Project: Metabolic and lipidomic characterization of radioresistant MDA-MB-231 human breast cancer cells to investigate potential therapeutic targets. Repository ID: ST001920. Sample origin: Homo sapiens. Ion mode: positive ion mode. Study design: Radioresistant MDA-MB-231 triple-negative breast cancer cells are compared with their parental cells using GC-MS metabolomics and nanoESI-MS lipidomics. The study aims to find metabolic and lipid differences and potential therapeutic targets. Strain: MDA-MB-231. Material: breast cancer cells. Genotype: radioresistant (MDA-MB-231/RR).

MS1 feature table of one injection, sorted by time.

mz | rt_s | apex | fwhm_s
776.1 | 60 | 2.4e4 | 4
732.1 | 60 | 2.4e4 | 1
897.0 | 60 | 2.3e4 | 3
795.3 | 60 | 2.0e4 | 3
805.0 | 61 | 3.9e4 | 8
595.4 | 61 | 3.5e4 | 2
609.5 | 61 | 3.4e4 | 2
611.8 | 61 | 3.2e4 | 4
685.0 | 61 | 3.2e4 | 9
565.0 | 61 | 2.4e4 | 9
783.6 | 61 | 2.2e4 | 8
792.3 | 61 | 2.2e4 | 12
983.3 | 61 | 2.1e4 | 2
707.3 | 61 | 2.1e4 | 3
1034.2 | 61 | 2.1e4 | 5
630.8 | 61 | 1.9e4 | 7
850.5 | 61 | 1.9e4 | 3
798.4 | 61 | 3.5e4 | 7
746.5 | 61 | 3.4e4 | 6
822.5 | 61 | 3.0e4 | 2
1037.5 | 61 | 2.3e4 | 4
583.0 | 61 | 2.3e4 | 8
669.3 | 61 | 2.1e4 | 2
783.6 | 61 | 2.0e4 | 5
623.5 | 61 | 2.0e4 | 3
719.6 | 61 | 2.2e4 | 7
707.6 | 61 | 2.1e4 | 4
1032.9 | 61 | 2.0e4 | 1
532.2 | 61 | 3.6e4 | 7
826.2 | 61 | 2.7e4 | 5
608.3 | 61 | 3.1e4 | 6
796.9 | 61 | 2.8e4 | 5
615.1 | 61 | 2.7e4 | 1
591.9 | 61 | 2.4e4 | 4
798.7 | 61 | 3.2e4 | 4
896.5 | 61 | 3.1e4 | 8
595.7 | 61 | 3.0e4 | 4
795.6 | 61 | 2.5e4 | 5
777.2 | 61 | 2.1e4 | 2
1042.9 | 61 | 2.1e4 | 2
747.4 | 61 | 2.1e4 | 11
825.9 | 61 | 2.2e4 | 1
598.6 | 61 | 2.1e4 | 11
797.2 | 61 | 4.0e4 | 7
816.3 | 61 | 3.7e4 | 8
797.1 | 61 | 3.2e4 | 8
814.5 | 61 | 2.6e4 | 3
576.7 | 62 | 3.9e4 | 6
820.8 | 62 | 3.8e4 | 6
808.4 | 62 | 3.3e4 | 7
1033.8 | 62 | 2.8e4 | 5
625.4 | 62 | 2.8e4 | 6
640.1 | 62 | 2.1e4 | 8
837.3 | 62 | 2.0e4 | 1
590.2 | 62 | 1.9e4 | 4
782.6 | 62 | 2.9e4 | 7
797.0 | 62 | 2.8e4 | 23
639.4 | 62 | 2.2e4 | 20
1035.8 | 62 | 3.2e4 | 1
790.3 | 62 | 3.1e4 | 9
1036.1 | 62 | 3.0e4 | 5
1040.6 | 62 | 2.8e4 | 0
825.1 | 62 | 2.7e4 | 6
687.2 | 62 | 2.7e4 | 18
564.9 | 62 | 2.2e4 | 8
922.7 | 62 | 2.1e4 | 1
748.2 | 62 | 2.1e4 | 3
773.3 | 62 | 1.9e4 | 2
921.1 | 62 | 1.9e4 | 4
834.3 | 62 | 3.2e4 | 17
586.1 | 62 | 3.0e4 | 13
686.0 | 62 | 2.8e4 | 9
806.4 | 62 | 2.4e4 | 9
629.2 | 62 | 2.0e4 | 2
763.1 | 62 | 1.9e4 | 4
985.3 | 62 | 3.1e4 | 7
641.0 | 62 | 3.0e4 | 11
774.6 | 62 | 2.9e4 | 8
785.4 | 62 | 2.7e4 | 1
812.6 | 62 | 2.4e4 | 4
628.0 | 62 | 2.3e4 | 4
1026.7 | 62 | 2.3e4 | 4
671.1 | 62 | 2.0e4 | 2
826.5 | 62 | 2.0e4 | 10
686.5 | 62 | 2.0e4 | 3
734.5 | 62 | 3.4e4 | 8
627.1 | 62 | 3.0e4 | 12
1038.3 | 62 | 2.0e4 | 1
791.6 | 62 | 2.0e4 | 1
616.2 | 62 | 2.0e4 | 3
776.1 | 62 | 2.6e4 | 4
721.1 | 62 | 2.3e4 | 2
778.6 | 62 | 2.2e4 | 1
750.5 | 62 | 2.1e4 | 5
657.5 | 62 | 2.1e4 | 3
776.5 | 62 | 3.1e4 | 2
732.2 | 62 | 2.7e4 | 1
600.1 | 62 | 2.4e4 | 2
958.7 | 62 | 2.2e4 | 1
563.8 | 62 | 2.0e4 | 2
782.6 | 63 | 3.1e4 | 6
612.8 | 63 | 3.0e4 | 4
615.2 | 63 | 2.4e4 | 4
642.7 | 63 | 2.4e4 | 2
793.3 | 63 | 2.1e4 | 6
1040.4 | 63 | 2.0e4 | 3
767.8 | 63 | 2.0e4 | 1
720.4 | 63 | 3.8e4 | 4
799.5 | 63 | 3.5e4 | 16
832.0 | 63 | 2.4e4 | 2
628.9 | 63 | 1.9e4 | 9
785.0 | 63 | 3.9e4 | 8
759.1 | 63 | 3.6e4 | 5
1008.8 | 63 | 3.0e4 | 4
508.6 | 63 | 2.6e4 | 9
806.6 | 63 | 2.5e4 | 2
580.5 | 63 | 2.0e4 | 7
843.5 | 63 | 1.9e4 | 1
595.2 | 63 | 3.6e4 | 2
563.3 | 63 | 3.2e4 | 3
810.2 | 63 | 3.0e4 | 2
614.5 | 63 | 2.8e4 | 8
774.3 | 63 | 2.2e4 | 2
776.3 | 63 | 2.0e4 | 2
986.8 | 63 | 1.9e4 | 2
532.2 | 63 | 3.6e4 | 4
733.5 | 63 | 3.1e4 | 7
1035.2 | 63 | 3.0e4 | 12
830.7 | 63 | 2.6e4 | 12
579.9 | 63 | 2.4e4 | 4
1073.4 | 63 | 2.3e4 | 2
810.4 | 63 | 2.3e4 | 10
770.4 | 63 | 2.0e4 | 3
734.1 | 63 | 2.0e4 | 3
578.1 | 63 | 3.1e4 | 1
825.1 | 63 | 2.3e4 | 2
631.0 | 63 | 2.0e4 | 2
816.6 | 63 | 3.5e4 | 1
626.6 | 63 | 3.2e4 | 12
832.3 | 63 | 3.2e4 | 6
1034.8 | 63 | 2.7e4 | 5
790.8 | 63 | 2.4e4 | 4
1042.1 | 63 | 2.2e4 | 4
1032.5 | 63 | 2.2e4 | 4
600.9 | 63 | 2.1e4 | 4
658.8 | 63 | 2.0e4 | 6
849.9 | 63 | 2.0e4 | 2
720.3 | 63 | 4.1e4 | 2
815.2 | 63 | 3.4e4 | 8
768.3 | 63 | 2.5e4 | 5
747.6 | 63 | 2.2e4 | 5
580.6 | 63 | 2.2e4 | 4
1042.3 | 63 | 2.1e4 | 4
1040.0 | 63 | 2.1e4 | 1
794.3 | 63 | 1.9e4 | 11
752.4 | 63 | 1.9e4 | 4
758.8 | 64 | 4.1e4 | 17
798.8 | 64 | 3.2e4 | 13
508.6 | 64 | 2.3e4 | 5
590.9 | 64 | 2.3e4 | 13
823.6 | 64 | 2.3e4 | 4
813.5 | 64 | 2.1e4 | 8
643.1 | 64 | 1.9e4 | 5
775.1 | 64 | 3.1e4 | 7
1169.4 | 64 | 2.2e4 | 9
773.5 | 64 | 2.1e4 | 9
579.1 | 64 | 3.5e4 | 3
834.6 | 64 | 2.7e4 | 6
593.2 | 64 | 4.1e4 | 7
775.2 | 64 | 3.1e4 | 11
684.7 | 64 | 2.6e4 | 2
624.9 | 64 | 3.5e4 | 12
832.8 | 64 | 3.3e4 | 8
768.4 | 64 | 2.6e4 | 7
504.6 | 64 | 2.3e4 | 4
792.7 | 64 | 2.1e4 | 1
575.5 | 64 | 2.1e4 | 8
1033.4 | 64 | 2.1e4 | 2
792.5 | 64 | 2.1e4 | 3
772.9 | 64 | 2.0e4 | 1
815.6 | 64 | 3.9e4 | 3
1035.8 | 64 | 3.5e4 | 1
895.6 | 64 | 3.4e4 | 10
563.3 | 64 | 3.3e4 | 2
785.2 | 64 | 3.2e4 | 2
642.9 | 64 | 3.0e4 | 9
612.5 | 64 | 2.9e4 | 5
844.0 | 64 | 2.6e4 | 2
814.0 | 64 | 2.5e4 | 3
1056.0 | 64 | 2.3e4 | 3
576.1 | 64 | 2.1e4 | 1
615.4 | 64 | 2.1e4 | 2
576.7 | 64 | 3.2e4 | 2
576.1 | 64 | 3.0e4 | 9
484.9 | 64 | 2.2e4 | 9
769.5 | 64 | 2.1e4 | 3
835.2 | 64 | 2.1e4 | 14
624.4 | 64 | 2.5e4 | 2
775.5 | 64 | 2.5e4 | 3
614.1 | 64 | 2.5e4 | 7
837.3 | 64 | 2.1e4 | 1
794.8 | 64 | 1.9e4 | 5
671.0 | 64 | 1.9e4 | 8
985.6 | 65 | 4.0e4 | 1
563.1 | 65 | 3.5e4 | 5
797.0 | 65 | 2.8e4 | 15
824.9 | 65 | 2.4e4 | 5
721.3 | 65 | 2.4e4 | 2
813.3 | 65 | 2.3e4 | 7
706.5 | 65 | 2.2e4 | 8
606.4 | 65 | 2.2e4 | 7
814.1 | 65 | 2.0e4 | 5
684.1 | 65 | 3.3e4 | 7
823.3 | 65 | 2.6e4 | 4
846.9 | 65 | 2.5e4 | 2
944.0 | 65 | 2.2e4 | 2
763.6 | 65 | 2.2e4 | 1
1015.5 | 65 | 2.1e4 | 5
744.6 | 65 | 1.9e4 | 1
797.4 | 65 | 2.5e4 | 17
730.5 | 65 | 2.3e4 | 6
986.3 | 65 | 2.3e4 | 8
763.3 | 65 | 2.1e4 | 3
624.5 | 65 | 1.9e4 | 2
628.2 | 65 | 1.9e4 | 1
579.2 | 65 | 3.7e4 | 5
784.8 | 65 | 3.4e4 | 8
782.6 | 65 | 3.3e4 | 4
586.2 | 65 | 3.0e4 | 10
598.9 | 65 | 2.1e4 | 3
719.5 | 65 | 2.0e4 | 5
821.0 | 65 | 2.9e4 | 4
616.9 | 65 | 2.6e4 | 9
687.1 | 65 | 2.6e4 | 11
1168.4 | 65 | 2.6e4 | 1
897.2 | 65 | 2.5e4 | 7
748.6 | 65 | 2.1e4 | 6
621.9 | 65 | 2.1e4 | 5
707.8 | 65 | 1.9e4 | 5
808.5 | 65 | 3.2e4 | 7
834.8 | 65 | 2.5e4 | 3
641.1 | 65 | 2.4e4 | 5
628.9 | 65 | 2.2e4 | 2
615.9 | 65 | 2.1e4 | 5
751.2 | 65 | 1.9e4 | 1
987.4 | 65 | 2.9e4 | 8
614.9 | 65 | 2.8e4 | 4
641.9 | 65 | 2.6e4 | 5
828.4 | 65 | 2.1e4 | 3
850.7 | 65 | 2.0e4 | 1
812.4 | 65 | 1.9e4 | 7
606.2 | 66 | 2.4e4 | 4
632.7 | 66 | 2.3e4 | 2
702.9 | 66 | 2.2e4 | 2
485.0 | 66 | 2.2e4 | 2
828.1 | 66 | 2.1e4 | 9
1038.4 | 66 | 2.0e4 | 5
587.0 | 66 | 1.9e4 | 2
790.6 | 66 | 2.7e4 | 5
1014.7 | 66 | 2.5e4 | 1
703.3 | 66 | 2.4e4 | 6
777.9 | 66 | 2.3e4 | 11
1168.2 | 66 | 2.1e4 | 7
592.5 | 66 | 3.4e4 | 6
986.3 | 66 | 2.8e4 | 4
750.2 | 66 | 2.2e4 | 1
640.3 | 66 | 2.1e4 | 2
1168.3 | 66 | 2.1e4 | 12
632.9 | 66 | 2.1e4 | 2
683.9 | 66 | 2.4e4 | 7
822.1 | 66 | 2.3e4 | 5
622.9 | 66 | 2.2e4 | 7
805.6 | 66 | 2.0e4 | 1
748.6 | 66 | 2.0e4 | 7
791.1 | 66 | 2.0e4 | 8
814.8 | 66 | 3.5e4 | 8
577.6 | 66 | 3.3e4 | 10
611.5 | 66 | 3.2e4 | 4
687.4 | 66 | 3.1e4 | 2
721.1 | 66 | 2.5e4 | 7
1039.8 | 66 | 2.1e4 | 1
609.1 | 66 | 3.8e4 | 3
810.4 | 66 | 3.1e4 | 1
774.3 | 66 | 2.7e4 | 4
835.7 | 66 | 2.1e4 | 2
785.0 | 66 | 3.1e4 | 3
606.7 | 66 | 2.7e4 | 8
1035.6 | 66 | 2.5e4 | 4
624.4 | 66 | 2.5e4 | 4
591.6 | 66 | 2.1e4 | 7
638.9 | 66 | 2.0e4 | 4
606.9 | 66 | 2.7e4 | 12
844.0 | 66 | 2.4e4 | 1
813.2 | 66 | 2.0e4 | 3
627.1 | 67 | 3.3e4 | 11
627.3 | 67 | 2.9e4 | 6
564.1 | 67 | 2.7e4 | 3
783.5 | 67 | 2.4e4 | 5
734.6 | 67 | 3.9e4 | 3
805.0 | 67 | 3.9e4 | 10
896.3 | 67 | 3.0e4 | 10
624.1 | 67 | 3.0e4 | 1
616.2 | 67 | 2.3e4 | 7
688.3 | 67 | 2.2e4 | 3
671.2 | 67 | 2.1e4 | 8
766.4 | 67 | 2.0e4 | 4
1038.7 | 67 | 2.0e4 | 1
919.4 | 67 | 1.9e4 | 1
842.8 | 67 | 1.9e4 | 3
805.2 | 67 | 3.7e4 | 9
613.0 | 67 | 3.1e4 | 13
895.1 | 67 | 2.7e4 | 10
752.4 | 67 | 2.2e4 | 7
750.3 | 67 | 2.0e4 | 2
596.3 | 67 | 2.6e4 | 1
794.4 | 67 | 2.4e4 | 5
921.3 | 67 | 2.2e4 | 3
826.1 | 67 | 2.1e4 | 7
827.8 | 67 | 1.9e4 | 2
576.5 | 67 | 3.6e4 | 14
841.1 | 67 | 3.4e4 | 1
782.7 | 67 | 3.2e4 | 7
985.4 | 67 | 2.7e4 | 4
807.0 | 67 | 2.6e4 | 4
1038.1 | 67 | 2.4e4 | 5
744.4 | 67 | 2.3e4 | 9
792.8 | 67 | 2.0e4 | 3
799.6 | 67 | 3.0e4 | 1
823.2 | 67 | 2.6e4 | 3
1014.7 | 67 | 2.3e4 | 2
793.2 | 67 | 2.2e4 | 4
628.8 | 67 | 2.1e4 | 1
823.6 | 67 | 2.1e4 | 3
578.9 | 67 | 4.0e4 | 1
585.6 | 67 | 3.2e4 | 2
815.2 | 67 | 2.9e4 | 2
720.7 | 67 | 2.9e4 | 2
796.8 | 67 | 2.6e4 | 4
591.0 | 67 | 2.4e4 | 2
758.0 | 67 | 2.3e4 | 0
748.3 | 67 | 2.1e4 | 5
644.8 | 67 | 2.1e4 | 4
537.0 | 67 | 2.0e4 | 13
537.4 | 67 | 2.0e4 | 4
829.1 | 67 | 2.8e4 | 7
822.6 | 67 | 2.4e4 | 8
693.2 | 67 | 2.2e4 | 3
841.5 | 67 | 2.1e4 | 2
580.4 | 67 | 2.1e4 | 2
628.8 | 67 | 2.0e4 | 10
609.5 | 68 | 3.8e4 | 8
532.1 | 68 | 3.6e4 | 4
607.1 | 68 | 3.2e4 | 6
1037.4 | 68 | 3.1e4 | 2
685.2 | 68 | 2.8e4 | 8
562.5 | 68 | 2.7e4 | 1
1056.9 | 68 | 2.1e4 | 1
590.5 | 68 | 2.0e4 | 1
790.2 | 68 | 2.6e4 | 3
703.6 | 68 | 2.6e4 | 12
814.3 | 68 | 2.4e4 | 2
641.5 | 68 | 2.2e4 | 4
1041.4 | 68 | 1.9e4 | 3
608.1 | 68 | 3.0e4 | 4
776.5 | 68 | 2.6e4 | 7
622.9 | 68 | 2.4e4 | 7
733.9 | 68 | 2.4e4 | 5
702.5 | 68 | 2.1e4 | 3
718.6 | 68 | 2.1e4 | 3
777.2 | 68 | 2.0e4 | 5
799.9 | 68 | 3.7e4 | 6
1036.3 | 68 | 2.7e4 | 17
776.0 | 68 | 2.4e4 | 3
577.4 | 68 | 2.3e4 | 1
808.7 | 68 | 2.3e4 | 8
613.8 | 68 | 2.3e4 | 2
578.2 | 68 | 3.7e4 | 4
590.8 | 68 | 2.5e4 | 11
616.9 | 68 | 2.5e4 | 3
614.7 | 68 | 2.4e4 | 3
564.5 | 68 | 2.3e4 | 3
705.5 | 68 | 2.2e4 | 6
918.1 | 68 | 1.9e4 | 3
758.8 | 68 | 3.9e4 | 3
895.6 | 68 | 3.5e4 | 8
613.1 | 68 | 2.7e4 | 3
795.5 | 68 | 2.6e4 | 5
836.4 | 68 | 2.2e4 | 10
1070.3 | 68 | 2.1e4 | 2
686.8 | 68 | 1.9e4 | 2
985.6 | 68 | 3.4e4 | 3
703.5 | 68 | 2.9e4 | 5
1034.9 | 68 | 2.6e4 | 4
796.5 | 68 | 2.6e4 | 1
810.7 | 68 | 2.4e4 | 2
1008.4 | 68 | 2.4e4 | 4
639.6 | 68 | 2.1e4 | 5
735.5 | 68 | 2.0e4 | 8
812.6 | 68 | 2.0e4 | 7
833.8 | 68 | 2.1e4 | 1
